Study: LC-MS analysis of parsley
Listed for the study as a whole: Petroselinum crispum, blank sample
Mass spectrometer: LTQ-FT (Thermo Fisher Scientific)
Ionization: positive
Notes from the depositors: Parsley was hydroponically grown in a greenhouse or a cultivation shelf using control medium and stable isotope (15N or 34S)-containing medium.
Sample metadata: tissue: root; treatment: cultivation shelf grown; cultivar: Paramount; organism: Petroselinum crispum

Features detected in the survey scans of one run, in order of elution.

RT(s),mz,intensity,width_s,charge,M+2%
678,344.8165,5.6e4,6,-,-
678,1054.4648,5.3e4,13,-,-
678,516.7494,5.2e4,10,-,-
678,600.6687,5.2e4,7,-,-
678,510.7415,5.1e4,11,-,-
678,618.6828,5.0e4,10,-,-
678,648.6725,4.6e4,9,-,-
678,212.8509,4.2e4,13,-,-
678,426.7802,4.2e4,11,-,-
678,770.6320,4.1e4,13,-,-
678,189.1597,4.0e4,10,-,-
678,672.6558,3.8e4,11,-,-
678,500.7335,3.7e4,6,-,-
678,534.7217,3.6e4,7,-,-
678,858.5182,3.4e4,7,-,-
678,326.8447,3.3e4,7,-,-
678,790.5723,3.1e4,6,-,-
678,652.6829,3.1e4,6,-,-
678,1122.4493,2.9e4,23,-,-
678,298.8113,2.8e4,9,-,-
680,596.7009,1.2e5,10,-,-
680,548.6974,1.1e5,13,-,-
680,466.7341,9.7e4,11,-,-
680,516.7074,9.6e4,7,-,-
680,646.6744,8.2e4,9,-,-
680,432.7458,7.1e4,7,-,-
680,770.5896,6.7e4,10,-,-
680,852.5960,6.5e4,10,-,-
680,852.5537,6.3e4,9,-,-
680,806.5486,5.4e4,9,-,-
680,212.8519,5.1e4,10,-,-
680,820.5622,4.7e4,7,-,-
680,189.1590,4.0e4,18,-,-
680,890.5119,3.9e4,10,-,-
680,432.7880,3.9e4,11,-,-
680,808.5457,3.8e4,7,-,-
680,1020.5157,3.7e4,11,-,-
680,1020.4773,3.7e4,7,-,-
680,736.6023,3.6e4,6,-,-
680,804.5778,3.4e4,7,-,-
680,936.5150,3.4e4,8,-,-
680,668.6579,3.3e4,13,-,-
680,394.7900,3.3e4,8,-,-
680,364.8007,3.2e4,7,-,-
680,450.7599,3.2e4,7,-,-
680,674.6398,3.0e4,6,-,-
680,622.6869,3.0e4,11,-,-
680,562.7135,2.9e4,6,-,-
680,972.4998,2.9e4,13,-,-
680,854.5538,2.8e4,8,-,-
681,718.6183,1.3e5,13,-,-
681,968.5058,1.2e5,11,-,-
681,691.1086,1.1e5,16,-,-
681,552.8892,1.0e5,8,-,-
681,634.6570,8.0e4,11,-,-
681,296.8130,7.8e4,7,-,-
681,227.1153,7.5e4,8,-,-
681,550.6954,5.4e4,11,-,-
681,394.9248,5.1e4,15,-,-
681,1138.4243,4.9e4,11,-,-
681,714.6359,4.9e4,16,-,-
681,936.5567,4.8e4,13,-,-
681,1022.5146,4.3e4,13,-,-
681,938.5557,4.0e4,13,-,-
681,425.3019,4.0e4,9,-,-
681,368.6022,3.7e4,13,-,-
681,764.6227,3.4e4,9,-,-
681,460.7521,3.1e4,10,-,-
681,846.5882,3.1e4,11,-,-
682,970.5039,9.1e4,13,-,-
682,1052.4667,7.4e4,10,-,-
682,311.0768,5.9e4,13,-,-
682,888.5401,4.6e4,13,-,-
682,762.6251,4.5e4,11,-,-
682,1136.4284,4.0e4,13,-,-
682,675.6379,3.9e4,10,-,-
682,542.7188,3.8e4,23,-,-
682,629.6756,3.5e4,11,-,-
684,962.5392,1.2e5,7,-,-
684,614.3220,1.2e5,17,-,-
684,964.5381,1.1e5,7,-,-
684,502.6430,8.7e4,9,-,-
684,478.9996,7.1e4,7,-,-
684,546.7278,5.8e4,9,-,-
684,714.6500,5.7e4,7,-,-
684,798.6115,5.4e4,7,-,-
684,713.6372,5.2e4,7,-,-
684,646.9224,5.2e4,6,-,-
684,342.8609,5.0e4,6,-,-
684,395.0384,5.0e4,9,-,-
684,543.7346,4.6e4,10,-,-
684,378.8048,3.3e4,7,-,-
684,720.6163,3.1e4,11,-,-
685,1382.2095,6.7e4,13,-,-
685,394.9381,6.6e4,9,-,-
685,548.9207,5.2e4,8,-,-
685,921.4950,5.0e4,16,-,-
685,368.6091,4.4e4,13,-,-
685,517.3466,3.1e4,27,-,-
690,208.9717,4.1e4,5,-,-
693,395.0586,8.2e4,7,-,-
693,557.1115,7.7e4,9,-,-
697,1105.8426,6.1e4,26,-,-
699,394.9331,9.9e4,33,-,-
699,493.1337,5.6e4,25,-,-
701,789.8778,1.2e5,24,-,-
701,966.1198,9.2e4,27,-,-
701,368.6189,7.7e4,9,-,-
701,751.7717,6.5e4,29,-,-
701,604.2609,5.5e4,20,-,-
703,748.6443,1.3e5,29,-,-
703,613.6917,1.1e5,27,-,-
703,1068.1732,1.1e5,14,3,-
703,1125.8712,1.1e5,24,-,-
703,634.2721,9.2e4,12,2,-
703,824.3873,8.6e4,10,-,-
703,707.3066,8.3e4,10,-,-
703,671.9652,7.2e4,29,-,-
703,482.1014,6.9e4,27,-,-
703,560.7594,6.6e4,25,-,-
703,926.4094,6.4e4,16,-,-
703,921.4357,5.6e4,22,3,-
703,1209.8967,5.6e4,10,-,-
703,1129.4043,5.5e4,31,-,-
703,1118.8707,5.4e4,27,-,-
703,1016.9746,5.3e4,8,-,-
703,823.3649,5.1e4,16,-,-
703,448.2609,4.8e4,25,-,-
703,480.8135,4.7e4,27,-,-
703,450.7872,4.0e4,27,-,-
703,522.2253,3.9e4,29,-,-
703,749.4234,3.6e4,29,-,-
705,1067.8379,1.2e5,12,-,-
705,873.0783,1.0e5,10,3,-
705,394.9374,1.0e5,12,-,-
705,846.0703,1.0e5,27,-,-
705,1019.1484,9.2e4,12,3,-
705,1203.3160,9.2e4,12,-,-
705,483.7212,8.3e4,27,-,-
705,368.6090,7.6e4,25,-,-
705,615.7915,6.9e4,27,-,-
705,1213.9060,6.6e4,12,3,-
705,479.8519,6.2e4,27,-,-
705,425.3184,6.2e4,16,-,-
705,853.3770,6.1e4,20,-,-
705,910.0795,5.9e4,14,-,-
705,1165.2150,5.6e4,8,-,-
705,957.1283,5.2e4,27,-,-
705,293.1407,5.1e4,20,-,-
705,861.3900,4.7e4,14,-,-
705,559.8870,4.5e4,27,-,-
705,842.1109,3.9e4,29,-,-
705,163.7418,2.8e4,18,-,-
707,512.2489,1.2e5,18,2,-
707,789.8574,1.2e5,31,-,-
707,1105.7806,9.8e4,16,-,-
707,1203.0699,9.6e4,12,-,-
707,519.5867,9.5e4,27,2,-
707,1166.5525,8.6e4,14,-,-
707,839.1660,8.2e4,29,-,-
707,394.9449,7.4e4,20,-,-
707,483.0720,7.4e4,25,-,-
707,1060.5099,6.9e4,8,-,-
707,780.3413,6.7e4,14,-,-
707,368.6043,6.7e4,33,-,-
707,1425.9325,6.7e4,10,-,-
707,516.2333,6.7e4,29,-,-
707,1311.2834,6.3e4,12,-,-
707,1262.5960,6.0e4,10,3,-
707,1239.8382,4.9e4,10,-,-
707,670.7132,4.5e4,24,-,-
707,564.2758,3.7e4,29,-,-
709,612.6470,1.3e5,27,-,-
709,563.8340,1.3e5,29,-,-
709,394.9286,1.2e5,12,-,-
709,1096.7733,1.1e5,10,2,-
709,481.1348,1.1e5,27,-,-
709,1365.3231,1.1e5,8,-,-
709,1133.7944,1.0e5,10,-,-
709,1315.6265,9.7e4,10,2,-
709,610.5687,9.7e4,25,-,-
709,1315.8791,9.6e4,10,2,-
709,1353.1476,9.4e4,8,-,-
709,518.8377,9.3e4,27,-,-
709,921.4874,8.8e4,21,-,-
709,1206.0756,8.6e4,10,2,-
709,425.3082,8.0e4,16,-,-
709,845.0770,7.9e4,26,-,-
709,1312.8703,7.4e4,8,-,-
709,368.6011,7.4e4,6,-,-
709,450.5051,7.3e4,27,-,-
709,460.7518,7.2e4,10,-,-
709,960.9615,7.1e4,25,-,-
709,520.7144,7.0e4,31,-,-
709,564.7186,6.6e4,27,-,-
709,674.4839,6.6e4,25,-,-
709,519.9621,5.8e4,27,-,-
709,1165.8853,5.6e4,12,-,-
709,520.3378,5.5e4,27,-,-
709,1349.3875,5.4e4,10,-,-
